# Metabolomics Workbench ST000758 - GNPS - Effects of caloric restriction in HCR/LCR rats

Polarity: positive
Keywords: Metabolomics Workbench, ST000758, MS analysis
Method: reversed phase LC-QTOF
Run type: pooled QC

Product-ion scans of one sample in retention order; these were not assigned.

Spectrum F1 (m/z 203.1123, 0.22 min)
82.993 → 60, 101.002 → 100, 102.002 → 6, 110.998 → 6, 119.011 → 28, 119.079 → 2, 123.072 → 3, 123.111 → 2, 125.019 → 4, 128.054 → 2, 141.059 → 3, 143.012 → 27, 143.047 → 50, 158.099 → 2, 161.020 → 13, 161.056 → 25, 161.962 → 7, 168.093 → 6, 173.098 → 4, 185.080 → 2, 186.036 → 2, 186.121 → 12

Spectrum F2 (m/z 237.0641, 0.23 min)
54.988 → 3, 56.965 → 2, 71.953 → 2, 88.112 → 1, 98.976 → 100, 99.011 → 1, 114.950 → 1, 116.968 → 4, 116.986 → 7, 117.022 → 1, 119.089 → 1, 158.995 → 55, 159.033 → 28, 177.005 → 13, 177.042 → 9, 195.036 → 5, 195.920 → 1, 219.014 → 5, 219.055 → 13, 219.089 → 4, 219.136 → 1, 237.068 → 3

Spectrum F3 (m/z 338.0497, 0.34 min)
71.034 → 20, 73.031 → 4, 88.059 → 19, 90.057 → 4, 105.084 → 5, 124.032 → 2, 126.031 → 1, 141.059 → 2, 162.044 → 1, 177.033 → 97, 179.030 → 100, 194.058 → 3, 196.054 → 2, 230.034 → 4, 232.029 → 9, 283.035 → 4, 285.030 → 15

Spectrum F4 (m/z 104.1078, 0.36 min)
58.064 → 82, 59.071 → 9, 60.080 → 100

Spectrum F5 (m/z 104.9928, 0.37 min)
58.069 → 6, 59.068 → 3, 59.075 → 5, 60.083 → 6, 61.087 → 16, 64.018 → 100, 77.040 → 3, 104.993 → 47

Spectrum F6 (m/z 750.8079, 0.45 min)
112.896 → 12, 136.942 → 30, 218.940 → 13, 276.902 → 11, 292.876 → 100, 308.845 → 15, 316.923 → 29, 374.882 → 15, 390.845 → 17, 413.158 → 12, 414.142 → 9, 456.884 → 20, 472.856 → 40, 480.932 → 15, 488.837 → 13, 496.893 → 20, 554.852 → 31, 570.827 → 76, 570.857 → 46, 652.779 → 12, 652.819 → 42, 750.803 → 80

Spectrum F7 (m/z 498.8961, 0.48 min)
112.895 → 13, 136.939 → 30, 160.904 → 20, 176.873 → 19, 234.923 → 5, 273.006 → 12, 273.082 → 3, 300.958 → 9, 316.929 → 11, 340.883 → 20, 340.996 → 7, 341.006 → 23, 401.022 → 16, 401.038 → 11, 401.074 → 7, 401.112 → 21, 425.138 → 100, 437.157 → 11, 438.858 → 22, 438.986 → 19

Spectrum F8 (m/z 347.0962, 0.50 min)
97.067 → 1, 120.967 → 100, 123.081 → 1, 143.085 → 1, 157.101 → 2, 163.109 → 2, 171.117 → 1, 201.081 → 2, 228.814 → 1, 253.157 → 1, 275.186 → 1, 286.164 → 2, 287.078 → 87, 293.194 → 2, 311.201 → 2, 315.130 → 1, 329.212 → 10, 347.099 → 38

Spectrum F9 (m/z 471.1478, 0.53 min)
112.896 → 3, 114.895 → 2, 176.881 → 1, 245.026 → 10, 329.057 → 3, 345.039 → 1, 351.177 → 4, 369.191 → 2, 373.175 → 15, 375.181 → 1, 389.150 → 22, 411.135 → 22, 411.163 → 5, 411.185 → 2, 411.213 → 3, 413.157 → 2, 435.121 → 6, 453.306 → 7, 471.153 → 100

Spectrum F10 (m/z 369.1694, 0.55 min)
105.072 → 38, 109.070 → 4, 136.938 → 3, 136.943 → 7, 138.938 → 3, 152.075 → 7, 157.104 → 9, 178.085 → 4, 185.097 → 8, 206.118 → 6, 207.126 → 6, 298.234 → 2, 316.184 → 7, 316.228 → 5, 333.179 → 8, 333.195 → 11, 334.196 → 15, 351.206 → 8, 351.255 → 10, 352.228 → 8, 369.165 → 100

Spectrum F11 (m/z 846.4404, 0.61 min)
119.086 → 13, 135.081 → 5, 281.139 → 11, 295.117 → 3, 397.201 → 3, 413.884 → 2, 415.211 → 100, 432.238 → 42, 846.440 → 15

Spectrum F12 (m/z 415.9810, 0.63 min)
91.055 → 2, 107.086 → 2, 117.070 → 2, 118.073 → 1, 119.086 → 100, 120.089 → 54, 133.064 → 2, 134.068 → 1, 135.080 → 6, 136.084 → 3, 281.140 → 1, 282.143 → 2, 296.120 → 1

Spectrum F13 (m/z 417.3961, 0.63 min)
91.055 → 2, 107.085 → 2, 108.090 → 1, 117.069 → 3, 118.073 → 1, 119.085 → 100, 120.089 → 68, 121.092 → 19, 133.065 → 1, 134.066 → 2, 135.080 → 5, 136.083 → 4, 137.086 → 1, 282.142 → 1, 283.140 → 1, 297.127 → 2, 339.157 → 3, 357.179 → 2, 399.209 → 2

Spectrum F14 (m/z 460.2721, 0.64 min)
69.038 → 1, 83.052 → 1, 107.084 → 1, 111.043 → 1, 117.074 → 1, 119.043 → 1, 119.085 → 39, 129.058 → 2, 133.067 → 1, 135.078 → 9, 147.062 → 2, 279.136 → 1, 281.140 → 9, 291.124 → 1, 295.128 → 1, 309.130 → 1, 309.136 → 4, 407.291 → 1, 407.316 → 1, 415.211 → 43, 443.205 → 28, 460.269 → 100

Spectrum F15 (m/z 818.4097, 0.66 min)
105.070 → 1, 119.084 → 13, 135.080 → 3, 267.123 → 2, 281.138 → 6, 295.115 → 2, 387.181 → 21, 397.201 → 2, 404.209 → 10, 415.210 → 100, 432.236 → 54, 453.156 → 1, 801.389 → 1, 818.414 → 22

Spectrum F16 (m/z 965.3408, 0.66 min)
415.212 → 2, 453.163 → 100, 491.129 → 3, 551.132 → 13, 551.148 → 8, 551.206 → 3, 867.371 → 5, 867.408 → 6, 905.325 → 13, 965.354 → 9

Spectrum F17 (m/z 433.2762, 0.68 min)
69.036 → 4, 91.056 → 3, 107.087 → 8, 108.090 → 4, 111.045 → 2, 119.086 → 100, 120.089 → 69, 129.055 → 6, 130.058 → 2, 133.065 → 3, 135.081 → 50, 136.084 → 31, 147.066 → 6, 148.069 → 2, 281.139 → 15, 282.142 → 21, 295.117 → 3, 296.121 → 4, 398.204 → 6, 414.887 → 3, 415.212 → 6, 416.214 → 53

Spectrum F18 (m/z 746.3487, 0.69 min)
119.086 → 11, 135.081 → 4, 281.138 → 6, 295.118 → 2, 397.203 → 2, 415.211 → 100, 432.238 → 51, 453.167 → 4, 454.175 → 2, 746.350 → 3

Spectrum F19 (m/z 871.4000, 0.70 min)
453.167 → 13, 453.710 → 1, 454.170 → 26, 455.168 → 83, 456.171 → 100, 457.171 → 63, 811.330 → 2, 811.366 → 1

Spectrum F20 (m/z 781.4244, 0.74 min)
367.222 → 7, 415.217 → 1, 416.213 → 1, 437.190 → 100, 453.166 → 11, 454.170 → 1, 455.167 → 2, 485.178 → 1, 781.419 → 15

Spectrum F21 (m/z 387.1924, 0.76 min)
57.073 → 1, 71.052 → 1, 83.051 → 4, 105.071 → 2, 175.015 → 40, 227.046 → 3, 231.077 → 6, 257.057 → 1, 258.064 → 2, 275.068 → 10, 313.120 → 8, 314.123 → 24, 327.237 → 1, 331.131 → 100, 369.182 → 1, 370.185 → 32, 387.193 → 88

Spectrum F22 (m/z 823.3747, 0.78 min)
409.173 → 17, 416.214 → 1, 435.809 → 1, 437.194 → 100, 453.167 → 10, 454.171 → 8, 455.170 → 16, 823.375 → 50

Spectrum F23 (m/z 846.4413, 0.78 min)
119.086 → 10, 135.081 → 3, 281.139 → 7, 295.117 → 2, 397.201 → 2, 415.211 → 100, 432.238 → 29, 846.442 → 11

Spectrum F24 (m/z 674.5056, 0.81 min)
59.053 → 2, 99.080 → 1, 117.089 → 3, 119.086 → 3, 175.129 → 3, 233.175 → 4, 288.253 → 4, 291.205 → 2, 291.221 → 1, 349.266 → 5, 387.186 → 2, 407.290 → 2, 415.200 → 3, 415.214 → 6, 437.186 → 2, 437.200 → 2, 459.281 → 5, 465.344 → 3, 614.159 → 3, 614.177 → 16, 657.475 → 20, 674.499 → 100

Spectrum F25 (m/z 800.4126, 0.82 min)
119.086 → 9, 135.080 → 3, 281.137 → 5, 295.123 → 2, 313.119 → 11, 369.181 → 54, 385.210 → 1, 386.208 → 26, 397.202 → 1, 413.893 → 1, 415.210 → 100, 432.237 → 28, 453.164 → 6, 454.172 → 9, 455.161 → 2, 800.410 → 23

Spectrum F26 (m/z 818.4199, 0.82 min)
119.086 → 5, 135.082 → 1, 281.138 → 4, 331.129 → 10, 369.181 → 3, 387.135 → 1, 387.192 → 100, 397.203 → 2, 404.219 → 31, 415.209 → 41, 417.227 → 1, 432.236 → 12, 449.144 → 1, 453.164 → 2, 454.150 → 1, 758.414 → 3, 801.409 → 1, 818.413 → 27

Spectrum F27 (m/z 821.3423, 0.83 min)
406.208 → 1, 407.136 → 13, 407.181 → 3, 437.190 → 4, 453.165 → 100, 821.334 → 12

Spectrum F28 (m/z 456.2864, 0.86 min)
59.063 → 5, 88.113 → 60, 421.275 → 2, 439.326 → 5, 439.349 → 3, 456.286 → 100

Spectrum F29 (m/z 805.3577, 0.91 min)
391.161 → 6, 391.195 → 10, 407.130 → 1, 407.182 → 4, 421.215 → 7, 423.159 → 1, 435.154 → 2, 437.137 → 1, 437.191 → 100, 449.132 → 2, 453.170 → 3, 641.162 → 1, 701.390 → 2, 745.391 → 1

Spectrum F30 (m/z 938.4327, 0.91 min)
119.086 → 7, 120.092 → 5, 395.107 → 7, 415.213 → 45, 416.216 → 67, 417.218 → 42, 432.240 → 15, 433.245 → 26, 434.237 → 8, 449.142 → 23, 449.733 → 8, 450.151 → 18, 451.162 → 100, 507.230 → 13, 523.235 → 18, 523.262 → 8, 524.243 → 48, 542.324 → 15, 616.175 → 35, 617.169 → 9, 617.191 → 5, 618.188 → 9

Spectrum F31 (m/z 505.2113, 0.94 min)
105.072 → 2, 231.251 → 2, 239.043 → 2, 337.024 → 31, 341.175 → 5, 359.199 → 1, 381.174 → 4, 393.084 → 100, 423.176 → 6, 449.150 → 72, 467.164 → 1, 488.291 → 2, 505.206 → 9

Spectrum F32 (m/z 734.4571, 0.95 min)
184.074 → 5, 230.247 → 100, 320.261 → 3, 336.248 → 2, 365.136 → 7, 366.140 → 3, 366.155 → 5, 397.211 → 4, 399.198 → 4, 414.228 → 3, 415.211 → 3, 435.145 → 2, 437.190 → 9, 438.193 → 7, 451.144 → 2, 453.163 → 4, 487.099 → 3, 543.154 → 3, 616.176 → 21, 656.175 → 6, 674.173 → 7, 674.209 → 11

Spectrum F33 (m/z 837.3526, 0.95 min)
282.150 → 1, 405.148 → 3, 415.202 → 2, 416.213 → 1, 421.199 → 2, 421.227 → 1, 422.221 → 2, 423.156 → 68, 423.201 → 2, 423.225 → 2, 433.219 → 5, 437.194 → 2, 438.196 → 3, 438.212 → 1, 439.155 → 1, 439.196 → 3, 453.166 → 100, 453.228 → 1, 455.191 → 4, 495.213 → 33, 616.168 → 5, 837.351 → 9

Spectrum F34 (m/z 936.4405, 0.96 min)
119.086 → 7, 135.088 → 3, 137.831 → 2, 281.138 → 14, 393.085 → 12, 415.212 → 100, 432.236 → 38, 449.149 → 50, 466.170 → 2, 505.216 → 12, 522.243 → 24, 616.177 → 47, 936.436 → 43

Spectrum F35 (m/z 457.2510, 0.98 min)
59.063 → 19, 88.112 → 3, 107.085 → 1, 119.084 → 3, 133.099 → 8, 135.074 → 1, 135.084 → 1, 159.113 → 3, 159.121 → 2, 161.132 → 20, 201.174 → 2, 256.965 → 1, 319.215 → 1, 337.201 → 14, 355.215 → 8, 356.253 → 2, 373.224 → 1, 397.153 → 1, 397.234 → 5, 440.264 → 1, 440.287 → 2, 457.251 → 100

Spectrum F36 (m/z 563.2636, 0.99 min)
59.063 → 14, 87.070 → 1, 441.171 → 1, 503.142 → 5, 503.165 → 1, 503.232 → 3, 504.253 → 2, 563.265 → 100

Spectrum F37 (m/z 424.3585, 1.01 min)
89.060 → 3, 121.023 → 3, 127.117 → 2, 133.089 → 3, 149.023 → 3, 151.095 → 3, 175.014 → 10, 175.023 → 2, 195.121 → 11, 239.146 → 15, 295.032 → 27, 351.094 → 100, 365.117 → 5, 365.140 → 3, 371.229 → 4, 379.158 → 3, 389.307 → 2, 407.157 → 96, 407.216 → 8, 407.332 → 26, 407.373 → 8, 422.789 → 3

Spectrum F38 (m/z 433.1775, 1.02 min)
69.035 → 2, 107.087 → 2, 108.089 → 1, 117.073 → 1, 119.085 → 31, 120.088 → 17, 133.063 → 4, 134.070 → 3, 135.080 → 15, 136.084 → 8, 147.065 → 3, 148.069 → 1, 244.991 → 1, 281.138 → 5, 282.141 → 9, 351.104 → 2, 392.176 → 1, 398.207 → 2, 415.209 → 3, 415.229 → 1, 415.330 → 3, 416.214 → 100

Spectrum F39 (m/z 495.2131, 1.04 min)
86.099 → 1, 124.999 → 2, 184.072 → 28, 185.075 → 6, 374.949 → 2, 415.270 → 1, 435.156 → 5, 435.216 → 1, 477.302 → 1, 477.313 → 1, 495.213 → 100

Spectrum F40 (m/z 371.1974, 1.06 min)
59.062 → 100, 119.086 → 4, 129.066 → 6, 133.067 → 4, 145.100 → 7, 147.109 → 4, 157.100 → 3, 161.132 → 4, 175.015 → 26, 185.132 → 5, 203.140 → 6, 229.048 → 3, 231.080 → 9, 268.107 → 4, 268.264 → 25, 293.168 → 4, 308.198 → 4, 315.136 → 56, 353.225 → 19, 354.198 → 11, 355.087 → 4, 371.198 → 93

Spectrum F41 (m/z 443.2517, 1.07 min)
59.062 → 91, 100.115 → 13, 119.085 → 34, 125.093 → 14, 137.096 → 29, 159.113 → 12, 172.945 → 58, 256.963 → 30, 263.118 → 41, 291.132 → 43, 296.951 → 32, 323.227 → 11, 341.235 → 12, 383.026 → 37, 383.048 → 37, 383.191 → 86, 398.214 → 100, 426.301 → 78

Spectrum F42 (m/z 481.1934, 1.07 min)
165.030 → 2, 184.075 → 8, 185.077 → 3, 195.043 → 9, 227.044 → 2, 313.137 → 2, 343.188 → 3, 343.207 → 3, 361.216 → 3, 361.232 → 3, 377.005 → 4, 397.250 → 4, 407.084 → 5, 421.152 → 2, 421.203 → 11, 421.229 → 12, 425.113 → 13, 425.136 → 3, 436.967 → 4, 463.302 → 2, 464.205 → 2, 481.199 → 100

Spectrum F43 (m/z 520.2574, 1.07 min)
149.033 → 1, 184.072 → 6, 185.078 → 2, 186.077 → 3, 210.160 → 1, 217.097 → 9, 297.125 → 2, 353.187 → 6, 447.145 → 2, 447.168 → 11, 502.324 → 3, 503.170 → 1, 503.231 → 100, 520.257 → 9

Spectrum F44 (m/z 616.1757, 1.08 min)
89.062 → 1, 104.108 → 1, 133.085 → 1, 219.175 → 1, 274.273 → 5, 336.194 → 2, 373.212 → 1, 459.283 → 1, 470.224 → 1, 498.143 → 2, 498.290 → 2, 526.288 → 1, 543.318 → 1, 554.362 → 1, 556.271 → 2, 557.162 → 14, 580.288 → 1, 599.379 → 9, 599.435 → 2, 601.131 → 1, 614.219 → 1, 616.174 → 100

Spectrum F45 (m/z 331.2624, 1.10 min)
65.041 → 3, 91.055 → 69, 92.058 → 39, 117.069 → 3, 119.084 → 5, 121.101 → 3, 131.086 → 5, 133.099 → 4, 149.022 → 96, 150.027 → 73, 203.180 → 4, 205.085 → 22, 206.087 → 32, 240.073 → 5, 247.166 → 4, 272.201 → 6, 295.229 → 10, 296.223 → 3, 313.250 → 16, 314.146 → 99, 314.275 → 5, 331.262 → 100

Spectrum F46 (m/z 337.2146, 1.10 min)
59.062 → 16, 98.981 → 1, 119.086 → 7, 121.107 → 2, 133.063 → 14, 143.042 → 1, 157.104 → 2, 159.110 → 2, 159.122 → 1, 187.110 → 4, 201.043 → 1, 207.170 → 1, 214.949 → 2, 216.950 → 3, 256.955 → 1, 279.083 → 4, 301.217 → 1, 302.206 → 4, 319.212 → 1, 319.254 → 6, 337.213 → 100

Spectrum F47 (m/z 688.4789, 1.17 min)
184.072 → 4, 274.273 → 69, 313.116 → 4, 313.138 → 2, 331.134 → 4, 369.189 → 5, 385.179 → 7, 387.181 → 3, 387.196 → 7, 494.318 → 2, 541.174 → 7, 582.313 → 2, 590.329 → 4, 597.226 → 19, 597.253 → 3, 604.312 → 3, 615.232 → 2, 651.212 → 2, 653.301 → 100, 671.257 → 3, 671.309 → 42, 671.361 → 5

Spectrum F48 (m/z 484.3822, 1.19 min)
88.078 → 1, 88.112 → 9, 89.059 → 5, 104.111 → 1, 133.085 → 12, 177.113 → 5, 184.073 → 19, 185.077 → 14, 185.186 → 2, 186.075 → 6, 229.222 → 2, 263.122 → 2, 273.232 → 4, 327.198 → 17, 379.305 → 2, 424.167 → 5, 431.097 → 5, 449.374 → 2, 466.329 → 7, 467.179 → 11, 467.360 → 45, 484.381 → 100

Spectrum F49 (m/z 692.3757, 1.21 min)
119.083 → 3, 149.023 → 25, 184.072 → 7, 205.085 → 16, 207.104 → 4, 263.126 → 9, 277.292 → 2, 279.160 → 100, 296.187 → 7, 383.241 → 7, 397.201 → 83, 414.226 → 7, 485.206 → 3, 527.167 → 6, 546.350 → 2, 597.400 → 3, 632.158 → 10, 632.217 → 6, 632.311 → 3, 656.392 → 2, 675.360 → 7, 692.382 → 19

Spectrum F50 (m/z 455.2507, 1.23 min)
59.063 → 68, 59.088 → 5, 88.123 → 4, 89.058 → 1, 104.106 → 7, 119.087 → 8, 184.075 → 8, 384.322 → 4, 384.342 → 3, 438.349 → 5, 455.249 → 100

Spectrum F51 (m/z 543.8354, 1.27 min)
60.083 → 1, 86.097 → 4, 104.107 → 18, 124.999 → 5, 166.062 → 1, 184.073 → 100, 258.111 → 2, 361.271 → 1, 483.247 → 2, 484.252 → 5, 503.345 → 1, 520.338 → 3, 526.329 → 35, 527.335 → 1

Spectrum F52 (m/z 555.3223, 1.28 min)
104.107 → 20, 184.073 → 18, 211.203 → 4, 223.069 → 4, 386.297 → 6, 433.202 → 6, 483.253 → 8, 486.292 → 6, 502.320 → 15, 507.240 → 15, 507.265 → 5, 513.181 → 5, 520.341 → 43, 526.323 → 18, 531.261 → 8, 538.393 → 7, 542.318 → 13, 543.320 → 18, 544.338 → 67, 544.368 → 7, 546.314 → 5, 555.319 → 100

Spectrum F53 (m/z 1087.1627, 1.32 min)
104.107 → 1, 184.072 → 2, 483.240 → 1, 507.246 → 1, 508.238 → 1, 520.338 → 8, 521.335 → 1, 526.332 → 2, 542.319 → 3, 543.326 → 2, 544.336 → 26, 558.355 → 1, 566.313 → 3, 567.327 → 2, 568.338 → 8, 647.431 → 1, 827.485 → 1, 1063.681 → 2, 1083.638 → 1, 1084.213 → 2, 1085.629 → 3, 1087.156 → 100

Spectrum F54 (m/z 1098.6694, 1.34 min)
104.107 → 1, 520.336 → 11, 542.320 → 3, 544.340 → 5, 558.296 → 3, 566.313 → 5, 567.312 → 1, 568.344 → 2, 590.308 → 1, 717.370 → 1, 1039.698 → 2, 1040.671 → 56, 1050.635 → 1, 1063.652 → 1, 1063.692 → 3, 1085.629 → 7, 1085.703 → 1, 1086.694 → 1, 1087.661 → 3, 1087.691 → 4, 1095.664 → 2, 1098.659 → 100

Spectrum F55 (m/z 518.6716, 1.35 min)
88.113 → 30, 104.107 → 22, 125.003 → 20, 146.980 → 33, 166.066 → 14, 184.073 → 79, 313.268 → 13, 367.203 → 21, 455.183 → 54, 459.220 → 15, 459.256 → 100, 501.270 → 32

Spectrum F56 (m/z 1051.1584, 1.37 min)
104.108 → 1, 184.073 → 1, 483.241 → 1, 502.329 → 1, 520.338 → 3, 521.335 → 1, 542.322 → 1, 791.496 → 1, 1039.663 → 4, 1040.670 → 3, 1047.780 → 1, 1048.638 → 1, 1051.161 → 100

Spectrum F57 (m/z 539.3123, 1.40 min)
86.098 → 1, 104.107 → 10, 162.946 → 1, 180.958 → 1, 184.074 → 3, 240.099 → 1, 319.198 → 4, 337.274 → 2, 399.162 → 1, 439.196 → 1, 439.219 → 1, 443.264 → 1, 455.187 → 5, 473.197 → 1, 479.183 → 1, 499.211 → 2, 502.258 → 2, 502.327 → 10, 509.778 → 5, 520.342 → 3, 537.588 → 1, 539.313 → 100

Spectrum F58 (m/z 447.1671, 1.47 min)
57.076 → 1, 98.975 → 1, 147.118 → 4, 165.037 → 2, 177.031 → 3, 223.055 → 2, 259.013 → 8, 266.316 → 2, 267.162 → 67, 279.112 → 3, 285.173 → 36, 303.181 → 4, 327.186 → 40, 327.230 → 2, 335.046 → 1, 345.195 → 13, 345.219 → 1, 387.190 → 1, 387.208 → 7, 387.230 → 4, 391.106 → 8, 447.170 → 100

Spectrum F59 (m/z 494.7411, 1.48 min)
86.095 → 4, 86.103 → 6, 102.141 → 3, 104.109 → 26, 121.099 → 3, 124.998 → 8, 184.073 → 100, 252.054 → 4, 258.110 → 12, 311.261 → 7, 453.157 → 5, 476.315 → 44, 477.306 → 5

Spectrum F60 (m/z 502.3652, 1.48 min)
86.099 → 2, 121.064 → 3, 131.007 → 4, 133.087 → 4, 165.091 → 3, 177.112 → 3, 209.117 → 4, 247.206 → 6, 291.233 → 8, 313.275 → 51, 314.281 → 2, 319.282 → 16, 335.259 → 3, 359.207 → 19, 361.270 → 4, 399.253 → 4, 443.276 → 100, 484.292 → 3, 485.347 → 44, 500.759 → 2
